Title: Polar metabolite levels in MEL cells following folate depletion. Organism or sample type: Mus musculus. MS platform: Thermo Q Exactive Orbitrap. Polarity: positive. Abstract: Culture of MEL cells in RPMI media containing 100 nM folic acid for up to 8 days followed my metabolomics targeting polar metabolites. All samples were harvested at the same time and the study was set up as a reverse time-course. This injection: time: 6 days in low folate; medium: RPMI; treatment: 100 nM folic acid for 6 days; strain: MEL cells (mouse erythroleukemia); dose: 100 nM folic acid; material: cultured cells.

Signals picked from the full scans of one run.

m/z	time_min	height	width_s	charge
74.099	0.19	7.7e4	10	-
257.153	0.39	8.1e4	13	-
74.098	0.71	5.9e4	7	-
98.071	0.74	7.7e4	7	-
101.071	0.76	5.4e4	18	-
257.153	0.98	8.7e4	18	-
122.071	1.18	7.7e4	68	-
154.097	1.18	6.9e4	27	-
137.082	1.18	6.6e4	33	-
98.071	1.21	1.0e5	7	-
101.071	1.21	8.2e4	18	-
136.022	1.38	5.5e4	70	-
116.071	1.43	5.9e4	25	-
257.153	1.45	7.8e4	10	-
238.180	1.45	5.8e4	86	-
614.482	1.45	5.7e4	45	-
237.196	1.48	3.7e5	50	-
445.330	1.55	7.2e4	5	-
336.105	1.55	5.7e4	4	-
913.578	1.58	6.7e5	6	-
387.289	1.58	5.5e5	4	1
928.589	1.58	4.9e5	9	-
930.604	1.58	4.7e5	9	-
603.535	1.58	2.0e5	6	-
311.258	1.58	1.7e5	4	-
549.488	1.58	1.5e5	3	-
536.504	1.58	1.4e5	9	-
337.273	1.58	1.3e5	4	-
363.289	1.58	1.3e5	6	-
313.273	1.58	1.9e5	6	-
869.371	1.60	7.4e5	6	1
749.528	1.60	7.3e5	11	-
786.524	1.60	7.2e5	7	-
84.395	1.60	6.6e5	11	-
734.498	1.60	4.2e5	9	-
680.478	1.60	3.1e5	6	-
876.559	1.60	2.6e5	7	-
445.367	1.60	1.8e5	4	-
487.377	1.60	1.8e5	4	-
415.211	1.60	1.2e5	6	-
